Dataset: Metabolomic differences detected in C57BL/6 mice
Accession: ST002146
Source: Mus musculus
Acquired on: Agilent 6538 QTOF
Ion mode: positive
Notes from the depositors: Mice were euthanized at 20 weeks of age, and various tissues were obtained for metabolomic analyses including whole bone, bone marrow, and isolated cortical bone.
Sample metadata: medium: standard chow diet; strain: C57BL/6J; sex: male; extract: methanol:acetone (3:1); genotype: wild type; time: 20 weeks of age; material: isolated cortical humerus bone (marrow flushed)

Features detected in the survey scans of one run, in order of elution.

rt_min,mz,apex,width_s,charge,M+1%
3.43,760.812,2.5e3,16,-,-
3.43,828.802,2.4e3,12,-,-
3.43,282.271,1.9e3,10,-,-
3.43,546.319,1.9e3,8,-,-
3.43,776.790,1.8e3,5,-,-
3.43,189.134,1.8e3,8,-,-
3.43,202.175,1.7e3,18,-,-
3.43,771.478,1.6e3,5,-,-
3.43,171.146,1.4e3,5,-,-
3.45,620.402,7.5e3,20,2,66
3.45,595.349,7.2e3,16,2,68
3.45,164.139,6.7e3,16,-,-
3.45,642.415,4.4e3,8,2,93
3.45,578.808,2.9e3,15,-,-
3.45,128.140,2.8e3,22,-,-
3.45,154.120,1.8e3,16,-,-
3.48,218.915,8.8e3,7,-,-
3.48,1065.642,7.8e3,8,1,73
3.48,628.336,7.4e3,7,1,47
3.48,1109.664,5.6e3,10,1,67
3.50,264.850,8.2e3,11,-,-
3.50,266.846,8.0e3,7,-,-
3.50,196.860,7.3e3,7,-,-
3.50,382.759,6.6e3,7,-,-
3.50,138.904,4.9e3,11,-,-
3.50,440.717,4.4e3,11,-,-
3.50,132.099,4.2e3,15,-,-
3.50,135.102,4.1e3,26,-,-
3.50,442.720,3.9e3,7,-,-
3.50,140.899,3.7e3,8,-,-
3.50,380.761,3.6e3,7,-,-
3.50,684.576,3.3e3,11,-,-
3.50,498.674,3.2e3,18,-,-
3.50,556.634,2.8e3,10,-,-
3.50,500.672,2.8e3,5,-,-
3.50,558.630,2.7e3,11,-,-
3.50,452.742,2.6e3,5,-,-
3.50,268.844,2.5e3,7,-,-
3.50,624.620,2.4e3,8,-,-
3.50,200.857,2.2e3,7,-,-
3.50,190.140,1.9e3,14,-,-
3.50,1154.700,1.5e3,7,-,-
3.52,121.086,8.0e3,16,-,-
3.52,258.812,6.3e3,10,-,-
3.52,198.855,5.2e3,11,-,-
3.52,514.651,3.6e3,11,-,-
3.52,432.686,3.0e3,12,-,-
3.52,642.591,2.9e3,14,-,-
3.52,584.629,2.8e3,18,-,-
3.52,582.638,2.8e3,18,-,-
3.52,372.728,2.6e3,10,-,-
3.52,618.585,2.4e3,7,-,-
3.52,758.512,2.3e3,5,-,-
3.52,314.773,2.3e3,10,-,-
3.52,316.769,2.2e3,10,-,-
3.52,710.579,2.0e3,5,-,-
3.52,490.645,2.0e3,5,-,-
3.52,312.777,1.9e3,10,-,-
3.52,168.097,1.9e3,12,-,-
3.52,794.453,1.8e3,14,-,-
3.52,952.439,1.4e3,7,-,-
3.54,230.108,8.8e3,7,-,-
3.54,272.787,6.2e3,15,-,-
3.54,176.150,5.0e3,8,-,-
3.54,300.211,4.8e3,5,-,-
3.54,398.735,4.0e3,14,-,-
3.54,282.821,3.2e3,14,-,-
3.54,448.660,3.0e3,11,-,-
3.54,516.649,3.0e3,14,-,-
3.54,180.133,2.8e3,11,-,-
3.54,808.434,2.7e3,7,-,-
3.54,400.731,2.6e3,16,-,-
3.54,634.559,2.6e3,8,-,-
3.54,396.737,2.5e3,15,-,-
3.54,732.504,2.2e3,14,-,-
3.54,504.625,2.1e3,11,-,-
3.54,622.535,2.1e3,8,-,-
3.54,386.709,2.0e3,10,-,-
3.54,698.551,1.9e3,5,-,-
3.54,688.522,1.9e3,12,-,-
3.54,734.501,1.8e3,14,-,-
3.54,892.395,1.7e3,11,-,-
3.54,982.305,1.2e3,10,-,-
3.57,114.088,6.0e3,14,-,-
3.57,158.149,4.8e3,16,-,-
3.57,224.862,3.8e3,33,-,-
3.57,632.563,3.8e3,11,-,-
3.57,574.607,3.5e3,7,-,-
3.57,272.178,3.0e3,7,-,-
3.57,814.378,3.0e3,11,-,-
3.57,214.833,2.8e3,12,-,-
3.57,462.638,2.8e3,16,-,-
3.57,640.592,2.5e3,14,-,-
3.57,100.914,2.3e3,22,-,-
3.57,506.619,2.2e3,15,-,-
3.57,706.497,2.2e3,12,-,-
3.57,524.679,2.2e3,19,-,-
3.57,802.482,2.1e3,18,-,-
3.57,726.548,2.0e3,18,-,-
3.57,572.608,2.0e3,12,-,-
3.57,731.337,2.0e3,10,-,-
3.57,600.605,1.9e3,16,-,-
3.57,330.748,1.9e3,12,-,-
3.57,774.485,1.9e3,10,-,-
3.57,340.779,1.8e3,15,-,-
3.57,444.668,1.8e3,5,-,-
3.57,776.480,1.7e3,11,-,-
3.57,278.225,1.6e3,11,-,-
3.57,672.545,1.4e3,15,-,-
3.57,1000.273,1.4e3,8,-,-
3.59,101.058,5.9e3,14,-,-
3.59,222.864,5.0e3,33,-,-
3.59,270.792,4.8e3,14,-,-
3.59,446.665,3.4e3,14,-,-
3.59,530.623,3.1e3,12,-,-
3.59,722.467,2.6e3,14,-,-
3.59,812.384,2.6e3,10,-,-
3.59,408.763,2.5e3,30,-,-
3.59,464.637,2.5e3,11,-,-
3.59,522.594,2.4e3,11,-,-
3.59,548.598,2.4e3,14,-,-
3.59,806.438,2.3e3,8,-,-
3.59,212.835,2.2e3,10,-,-
3.59,646.538,2.2e3,8,-,-
3.59,766.454,2.2e3,10,-,-
3.59,564.572,2.1e3,8,-,-
3.59,682.485,2.0e3,7,-,-
3.59,714.525,1.9e3,14,-,-
3.59,924.346,1.8e3,11,-,-
3.59,576.601,1.7e3,7,-,-
3.59,402.682,1.7e3,11,-,-
3.59,662.518,1.6e3,11,-,-
3.59,728.547,1.6e3,14,-,-
3.59,1008.311,1.6e3,11,-,-
3.59,460.688,1.6e3,10,-,-
3.59,878.416,1.6e3,12,-,-
3.59,874.420,1.5e3,8,-,-
3.59,1168.200,1.5e3,10,-,-
3.59,998.279,1.4e3,8,-,-
3.59,1034.314,1.4e3,11,-,-
3.59,1036.306,1.4e3,11,-,-
3.59,338.779,1.3e3,14,-,-
3.59,1150.225,1.3e3,12,-,-
3.59,960.379,1.2e3,11,-,-
3.61,388.708,3.8e3,8,-,-
3.61,404.681,3.2e3,12,-,-
3.61,274.784,3.0e3,7,-,-
3.61,648.538,2.9e3,8,-,-
3.61,830.355,2.8e3,11,-,-
3.61,816.463,2.8e3,14,-,-
3.61,650.533,2.6e3,10,-,-
3.61,700.547,2.6e3,19,-,-
3.61,590.581,2.6e3,11,-,-
3.61,280.824,2.5e3,15,-,-
3.61,748.478,2.5e3,11,-,-
3.61,656.569,2.5e3,15,-,-
3.61,832.350,2.4e3,7,-,-
3.61,406.677,2.4e3,12,-,-
3.61,664.507,2.3e3,12,-,-
3.61,588.580,2.2e3,11,-,-
3.61,724.469,2.2e3,12,-,-
3.61,450.658,2.2e3,10,-,-
3.61,562.574,2.1e3,12,-,-
3.61,598.612,2.1e3,20,-,-
3.61,850.411,2.0e3,12,-,-
3.61,546.596,2.0e3,14,-,-
3.61,658.567,1.9e3,14,-,-
3.61,243.019,1.9e3,16,-,-
3.61,718.518,1.9e3,11,-,-
3.61,842.380,1.8e3,8,-,-
3.61,428.688,1.8e3,14,-,-
3.61,784.506,1.7e3,12,-,-
3.61,854.361,1.7e3,10,-,-
3.61,696.466,1.7e3,10,-,-
3.61,890.393,1.6e3,12,-,-
3.61,620.532,1.5e3,7,-,-
3.61,852.406,1.5e3,5,-,-
3.61,876.415,1.4e3,11,-,-
3.61,1020.336,1.4e3,10,-,-
3.61,1124.221,1.3e3,8,-,-
3.61,1052.286,1.3e3,8,-,-
3.61,1016.340,1.3e3,11,-,-
3.61,932.378,1.2e3,11,-,-
3.61,1166.201,1.2e3,10,-,-
3.61,356.749,1.2e3,12,-,-
3.61,426.731,1.2e3,14,-,-
3.63,286.765,4.6e3,14,-,-
3.63,414.705,3.5e3,12,-,-
3.63,290.760,3.3e3,16,-,-
3.63,532.620,2.9e3,12,-,-
3.63,846.327,2.9e3,7,-,-
3.63,638.507,2.7e3,11,-,-
3.63,606.551,2.5e3,10,-,-
3.63,412.710,2.4e3,12,-,-
3.63,488.644,2.4e3,15,-,-
3.63,472.663,2.3e3,15,-,-
3.63,856.358,2.3e3,11,-,-
3.63,416.704,2.2e3,15,-,-
3.63,604.557,2.1e3,10,-,-
3.63,504.617,2.0e3,10,-,-
